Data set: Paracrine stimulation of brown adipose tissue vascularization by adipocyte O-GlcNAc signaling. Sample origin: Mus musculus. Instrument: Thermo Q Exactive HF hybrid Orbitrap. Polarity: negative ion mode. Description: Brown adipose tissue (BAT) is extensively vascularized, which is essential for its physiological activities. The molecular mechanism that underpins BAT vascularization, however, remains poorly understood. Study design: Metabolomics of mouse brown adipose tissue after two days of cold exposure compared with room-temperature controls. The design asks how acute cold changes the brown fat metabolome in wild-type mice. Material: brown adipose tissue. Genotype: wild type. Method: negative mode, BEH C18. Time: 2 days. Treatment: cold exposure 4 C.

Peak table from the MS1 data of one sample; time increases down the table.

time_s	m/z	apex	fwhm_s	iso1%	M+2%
643	232.9865	1.6e4	55	-	-
644	248.9603	2.8e5	56	5	-
644	180.9731	1.9e5	56	3	-
644	316.9478	1.8e5	54	-	-
644	383.1893	4.1e4	4	-	-
644	306.9189	4.0e4	54	-	-
644	641.5737	3.4e4	3	45	-
644	254.9167	2.1e4	54	-	-
644	365.1403	1.7e4	58	-	-
645	351.2516	3.3e5	4	18	-
645	102.9568	1.6e5	56	-	-
645	129.9758	1.5e5	127	-	-
645	368.2417	1.1e5	5	16	-
645	419.2389	7.6e4	4	23	-
645	238.9315	5.1e4	53	-	-
645	487.2260	5.0e4	4	20	-
645	104.9539	4.8e4	56	-	-
645	329.2696	4.4e4	4	-	-
645	379.1560	3.8e4	120	-	-
645	750.5482	3.8e4	15	55	-
645	555.2144	2.7e4	4	-	-
645	70.8173	2.6e4	4	-	-
645	341.2228	2.5e4	5	-	-
645	773.5368	2.5e4	10	-	-
645	589.5180	2.3e4	3	-	-
645	233.0066	1.5e4	55	-	-
645	897.4930	1.7e4	4	-	-
645	831.6619	1.4e4	20	60	-
647	923.5086	7.0e4	4	47	13
647	712.4944	6.9e4	7	44	-
647	945.4916	2.0e4	4	61	-
648	599.5192	2.6e4	11	-	-
648	461.2489	1.8e4	3	61	-
648	915.6019	1.7e4	3	47	-
648	581.5265	3.1e5	11	37	8
648	359.2955	7.3e4	3	26	-
648	723.4992	3.0e4	7	36	-
649	874.5640	1.9e5	11	53	16
649	943.5559	2.3e4	11	-	-
649	780.4829	1.6e4	6	-	-
649	571.4978	8.9e4	12	38	31
649	598.5164	7.7e4	11	-	-
650	377.2672	2.3e5	4	21	-
650	394.2574	8.8e4	5	23	-
650	445.2545	6.0e4	4	22	-
650	355.2853	4.1e4	3	24	-
650	513.2414	2.9e4	4	35	-
650	77.3213	2.5e4	3	-	-
650	641.5500	1.8e4	3	-	-
650	581.2297	1.6e4	3	-	-
651	942.5521	3.8e4	13	-	-
651	748.5329	2.3e4	15	55	-
651	409.2051	2.3e4	4	-	-
651	367.2383	2.2e4	3	-	-
651	786.5112	2.1e5	8	49	15
651	481.3303	1.5e4	24	-	-
653	491.3589	2.5e5	16	29	7
653	854.4994	3.9e4	8	51	-
653	922.4854	1.5e4	7	-	-
655	923.5085	1.5e5	5	55	15
655	945.4919	5.0e4	4	52	15
655	461.2489	3.2e4	5	58	-
655	393.1716	3.2e4	128	-	-
655	771.5218	3.1e4	7	54	-
655	170.9443	2.1e4	56	-	-
656	119.9470	3.9e4	55	-	-
656	305.0817	3.3e4	58	21	-
656	92.9280	2.2e4	53	-	-
657	234.0394	1.8e4	151	-	-
657	121.9441	1.4e4	54	-	-
657	146.9661	1.0e5	49	-	-
657	131.0714	1.9e4	169	-	-
658	278.9240	3.0e4	31	-	-
658	346.9116	2.3e4	32	-	-
658	197.9632	1.7e4	54	-	-
658	94.9251	1.5e4	53	-	-
658	465.3041	1.1e5	3	31	-
658	883.5377	6.6e4	10	48	14
658	533.2909	1.8e4	3	-	-
659	778.5637	3.3e4	11	43	-
659	464.9201	1.4e4	23	-	-
659	381.2596	3.7e4	9	18	34
659	396.9328	2.5e4	25	-	-
660	254.9885	2.0e4	57	-	-
660	240.9286	1.5e4	55	-	-
662	824.5472	4.6e4	7	44	14
662	335.2954	3.3e4	4	24	-
662	378.2766	1.4e4	83	-	-
662	300.9503	1.3e4	24	-	-
663	167.9749	2.5e4	102	-	-
663	773.5376	2.2e4	12	69	-
663	152.9783	2.2e4	32	-	-
664	736.4942	4.0e4	10	-	-
664	919.5540	1.7e4	9	-	-
664	986.5386	1.4e4	8	-	-
666	850.5647	1.5e5	9	50	16
666	923.5088	7.5e4	4	59	-
666	945.4918	2.7e4	4	46	-
667	918.5506	3.1e4	8	-	-
667	461.2489	1.7e4	4	46	-
668	465.3041	1.3e5	4	30	-
668	762.5116	9.3e4	8	49	-
668	533.2909	2.5e4	4	-	-
668	143.0350	1.9e4	6	-	-
669	830.4980	2.0e4	8	-	-
669	925.5207	1.6e4	7	54	65
671	143.0350	1.8e4	10	-	-
672	328.9454	4.2e4	26	-	-
672	868.5360	2.0e4	9	58	-
672	459.3265	1.1e5	5	32	6
672	800.5477	8.9e4	11	50	14
673	226.9659	2.3e4	27	-	-
674	726.5466	1.8e4	14	43	-
675	857.6796	2.4e4	21	-	-
675	722.5151	1.5e4	12	-	-
676	279.2294	1.7e4	9	-	-
676	117.0558	1.8e4	151	-	-
677	637.5902	4.4e4	21	46	-
677	858.6831	1.4e4	24	-	-
677	884.5218	1.7e4	8	-	-
677	145.0871	1.5e4	151	-	-
678	91.8425	2.8e4	7	-	-
678	1030.5253	1.7e4	9	55	-
679	816.5348	2.5e4	9	51	40
679	894.5512	1.8e5	9	47	16
679	962.5394	7.3e4	10	51	17
679	527.2890	2.3e4	5	32	-
679	807.5017	2.0e4	9	-	-
680	738.5100	2.5e5	8	42	12
680	160.0980	3.0e4	11	-	-
680	925.5241	2.4e4	6	57	-
680	553.4942	2.2e4	7	36	-
682	806.4985	3.8e4	9	-	-
682	874.4872	1.5e4	9	-	-
683	763.5151	3.8e4	28	-	-
683	143.0349	1.6e4	4	-	-
683	165.0194	3.0e5	8	-	-
684	844.6117	1.5e4	15	57	-
685	788.5478	2.0e4	8	-	-
686	337.3111	1.6e4	4	-	-
686	479.3225	1.8e4	6	-	-
687	747.5677	1.9e5	8	42	11
687	815.5561	3.8e4	8	51	-
687	883.5415	2.5e4	10	43	-
688	872.5673	4.0e4	11	53	-
688	505.3318	2.1e5	4	33	5
688	940.5556	1.8e4	12	51	-
689	804.5790	1.9e5	12	49	-
689	716.5260	1.3e4	12	-	-
690	311.2954	2.5e4	5	-	-
690	84.9907	2.1e4	119	-	-
690	129.0194	1.9e4	3	-	-
693	129.0194	1.8e4	6	-	-
696	599.5290	5.4e4	15	39	28
696	165.0194	3.2e5	30	-	-
696	337.3111	4.4e4	5	22	-
697	878.5958	3.7e4	12	51	18
698	609.5593	2.5e5	14	39	8
698	626.5493	4.4e4	14	37	-
698	859.5347	1.9e4	12	-	-
698	884.5223	1.4e4	19	-	-
698	723.4991	1.3e4	7	42	-
698	790.5425	1.9e5	12	52	13
700	858.5308	3.5e4	12	-	-
700	926.5164	1.6e4	12	-	-
703	383.3529	1.9e4	5	-	-
703	143.0350	1.8e4	10	-	-
704	459.3265	1.5e5	5	35	7
704	495.3031	1.7e4	4	-	-
705	770.5165	2.6e4	10	62	22
709	99.0064	3.9e4	97	-	-
711	769.5064	1.5e4	4	-	-
712	180.9731	1.3e5	36	-	-
712	776.5479	6.2e4	10	45	13
712	699.4995	3.8e4	8	39	-
713	232.0436	3.4e5	17	-	-
713	844.5364	1.4e4	8	48	-
713	346.9116	1.8e4	49	-	-
714	170.9443	1.7e4	56	-	-
715	129.0194	2.0e4	26	-	-
717	748.5255	6.8e4	11	25	13
717	720.4997	3.2e4	10	50	-
717	830.5943	3.1e4	15	64	-
717	986.5389	2.0e4	9	57	-
718	850.5647	2.1e5	9	54	-
718	918.5508	4.6e4	9	53	24
718	898.4863	4.1e4	10	55	19
718	143.0350	1.9e4	14	-	-
718	815.5084	1.6e4	15	49	65
719	747.5201	1.5e5	11	-	-
719	830.4979	1.0e5	10	47	16
719	853.5845	1.8e4	9	-	-
719	966.4743	1.5e4	8	50	-
721	852.5772	4.0e4	11	-	-
721	769.5063	4.0e4	5	-	-
723	582.5106	8.2e4	8	38	10
723	572.4819	3.4e4	8	33	27
723	197.9632	1.6e4	54	-	-
723	446.3764	1.4e4	5	-	-
723	835.5337	2.8e4	14	-	-
723	599.5006	2.0e4	7	50	-
724	232.0436	3.3e5	57	-	-
724	854.5961	7.4e4	12	-	-
724	861.5541	3.2e4	8	46	-
724	746.5149	1.9e4	10	-	-
724	92.9280	1.9e4	51	-	-
724	143.0350	1.8e4	4	-	-
724	121.9441	1.3e4	36	-	-
725	328.9454	4.3e4	51	-	-
725	855.5995	3.9e4	13	-	-
725	119.9470	3.8e4	40	-	-
725	210.9367	1.9e4	52	-	-
725	94.9251	1.4e4	15	-	-
726	834.5299	4.7e4	13	-	-
726	260.9578	4.2e4	54	-	-
726	396.9328	2.4e4	52	-	-
726	922.5819	1.8e4	11	-	-
726	115.9966	1.4e4	55	-	-
727	278.9239	2.6e4	53	-	-
727	146.9661	1.0e5	37	-	-
727	174.0020	5.9e4	66	-	-
728	766.5429	1.5e5	12	48	13
728	902.5175	1.5e4	12	58	-
729	143.0350	1.9e4	6	-	-
729	1021.5275	1.4e4	8	63	-
731	953.5418	3.7e4	9	59	21
731	450.3157	3.7e4	8	-	-
731	129.0194	2.0e4	32	-	-
732	769.5062	5.0e4	6	54	-
733	449.3122	1.6e5	9	-	-
733	725.5150	2.2e4	10	46	-
735	962.5394	2.7e4	11	53	-
736	876.5801	2.8e4	14	-	-
737	894.5512	6.9e4	10	50	20
737	874.4869	1.8e4	9	47	-
738	739.5135	1.1e5	9	-	-
738	446.3763	1.5e4	5	-	-
738	877.5835	1.6e4	13	-	-
740	738.5101	2.7e5	9	-	-
740	806.4985	4.3e4	10	54	16
740	740.5165	2.9e4	9	21	-
740	856.5154	1.1e5	10	55	17
740	833.6137	5.2e4	16	-	-
740	924.5013	4.2e4	10	49	18
740	87.6161	2.1e4	8	-	-
741	846.4870	1.3e4	10	59	-
742	143.0350	1.8e4	5	-	-
743	832.6095	1.1e5	18	-	-
743	810.5316	2.0e4	12	-	-
744	861.5540	1.7e5	9	46	14
745	834.6165	1.5e4	16	-	-
746	898.5825	6.4e4	11	53	-
747	966.5708	2.8e4	8	43	-
749	569.3372	1.9e4	8	-	-
750	742.5417	5.1e4	15	48	-
751	143.0350	2.0e4	7	-	-
752	938.5377	8.1e4	23	-	-
752	819.5536	1.7e4	13	-	-
753	870.5519	3.0e5	14	48	-
753	89.1759	1.2e5	10	-	-
753	89.2873	4.3e4	9	-	-
753	792.5347	4.2e4	13	44	-
753	200.6426	3.0e4	10	-	-
753	361.1631	2.0e4	38	-	-
754	804.5699	3.4e5	11	19	3
755	771.5224	1.5e4	7	50	-
755	714.5105	3.5e5	10	44	11
755	939.5412	4.3e4	18	-	-
755	860.5233	2.0e4	23	-	-
756	872.5580	4.5e4	14	-	-
756	782.4988	4.2e4	11	-	-
756	794.5321	1.5e4	13	-	-
757	786.5325	3.7e4	10	46	-
758	783.5022	1.7e4	11	-	-
758	1006.5259	1.9e4	25	-	-
758	143.0350	1.9e4	8	-	-
761	852.5806	6.7e4	13	52	17
762	894.5515	2.8e4	14	-	-
763	832.5137	7.2e4	10	53	11
763	900.5018	2.6e4	9	53	-
763	393.1716	2.0e4	13	-	-
763	774.5409	2.0e4	9	-	-
764	895.5547	1.5e4	13	-	-
764	122.0248	8.8e4	52	-	-
765	773.5379	4.3e4	11	-	-
765	924.5011	1.7e4	10	-	-
766	102.9568	6.1e4	14	-	-
766	856.5153	4.1e4	14	-	-
766	143.0350	1.7e4	4	-	-
767	527.4462	2.4e4	9	-	-
767	857.5201	3.7e4	7	47	-
767	806.4983	1.6e4	11	42	-
769	157.0119	1.1e5	125	-	-
769	896.5671	2.6e4	5	54	-
769	828.5790	1.5e5	4	46	-
769	174.0020	1.0e5	4	-	-
769	740.5264	2.3e4	4	63	-
769	201.0380	1.7e4	6	-	-
769	238.9315	1.6e4	12	-	-
769	144.9235	1.5e4	4	-	-
769	142.9963	1.5e4	35	-	-
770	100.9336	1.8e5	4	-	-
770	248.9603	1.5e5	12	-	-
770	115.9207	1.3e5	4	-	-
770	110.9758	1.2e5	15	-	-
770	316.9478	9.2e4	10	-	-
770	180.9731	8.6e4	15	-	-
770	771.5218	5.9e4	4	46	-
770	220.9654	5.8e4	14	-	-
770	288.9527	5.6e4	16	-	-
770	356.9403	3.7e4	12	-	-
770	384.9353	2.7e4	10	-	-
770	424.9276	2.0e4	5	-	-
770	328.9454	1.9e4	14	-	-
770	197.9632	1.8e4	4	-	-
770	101.9337	1.8e4	3	-	-
770	254.9885	1.7e4	15	-	-
770	115.0208	1.5e4	39	-	-
770	306.9190	1.3e4	12	-	-
771	146.9661	2.9e5	3	-	-
771	130.9442	4.7e4	5	-	-
771	254.9167	1.3e5	3	-	-
771	186.9295	1.1e5	3	-	-
771	145.0507	8.1e4	5	6	-
771	216.9092	6.6e4	3	-	-
771	322.9042	6.5e4	3	-	-
771	225.0615	4.8e4	5	-	-
771	117.0194	4.7e4	6	-	-
771	260.8730	4.6e4	2	-	-
771	390.8918	3.1e4	3	-	-
771	181.9378	3.0e4	3	-	-
771	98.9559	2.9e4	4	-	-
771	238.8912	2.8e4	2	-	-
771	343.9947	2.8e4	9	-	-
771	195.0510	2.6e4	5	-	-
771	328.8607	2.6e4	2	-	-
771	308.0985	2.2e4	6	-	-
771	271.9068	2.2e4	3	-	-
771	260.9577	1.9e4	13	-	-
771	138.9707	1.4e4	3	-	-
771	396.8481	1.4e4	2	-	-
772	133.0143	7.5e4	5	-	-
772	147.0300	4.3e4	8	-	-
772	132.0303	3.9e4	4	-	-
772	112.9373	2.6e4	3	-	-
772	205.0353	2.1e4	5	-	-
772	270.8905	1.5e4	3	-	-
772	173.0092	1.4e4	5	-	-
773	191.0198	2.2e5	4	6	-
773	166.0227	2.0e5	7	10	-
773	88.9880	4.9e4	7	-	-
773	103.0037	2.2e4	8	-	-
773	122.9695	2.0e4	3	-	-
773	118.9421	1.6e4	3	-	-
774	286.9371	3.3e4	5	-	-
774	354.9246	2.6e4	7	-	-
774	78.9590	2.4e4	28	-	-
774	254.9262	3.2e4	10	-	-
774	218.9498	2.8e4	7	-	-
774	390.9012	1.5e4	7	-	-
775	96.9696	7.8e4	4	-	-
775	322.9136	2.7e4	8	-	-
775	422.9121	1.9e4	6	-	-
775	162.8936	1.7e4	18	-	-
775	133.0507	1.3e4	15	-	-
776	104.9539	2.2e4	9	-	-
776	165.0152	1.7e4	9	-	-
777	129.9758	2.3e5	5	-	-
777	249.9967	2.5e4	12	-	-
777	174.9561	9.3e4	2	-	-
779	112.9857	3.5e5	3	-	-
779	226.9659	1.7e4	18	-	-
779	174.9561	1.3e5	3	-	-
779	164.9571	2.3e4	15	-	-
780	179.0561	1.7e4	25	-	-
780	137.0245	2.5e4	13	-	-
782	242.9433	2.8e4	19	-	-
784	75.0087	1.0e5	10	-	-
784	101.0244	7.6e4	6	-	-
785	181.9473	1.7e4	22	-	-
785	116.9286	4.5e4	20	-	-
786	146.9615	2.9e4	8	-	-
787	112.9857	1.3e5	9	-	-
787	96.9696	7.2e4	19	-	-
787	99.9258	2.7e4	14	-	-
790	101.0244	8.5e4	8	-	-
790	99.9258	2.9e4	5	-	-
791	134.8948	2.0e4	38	-	-
791	145.0507	1.7e4	9	-	-
792	126.9051	6.4e4	4	-	-
792	171.9106	1.4e4	35	-	-
794	161.0457	9.0e4	21	-	-
795	130.9923	7.7e4	17	-	-
796	124.0404	6.0e4	30	-	-
798	101.0244	8.4e4	9	-	-
799	158.9786	1.1e5	2	-	-
800	75.0087	2.3e5	13	-	-
800	145.0507	1.4e4	7	-	-
801	130.0874	7.6e4	3	-	-
801	130.9922	7.5e4	7	-	-
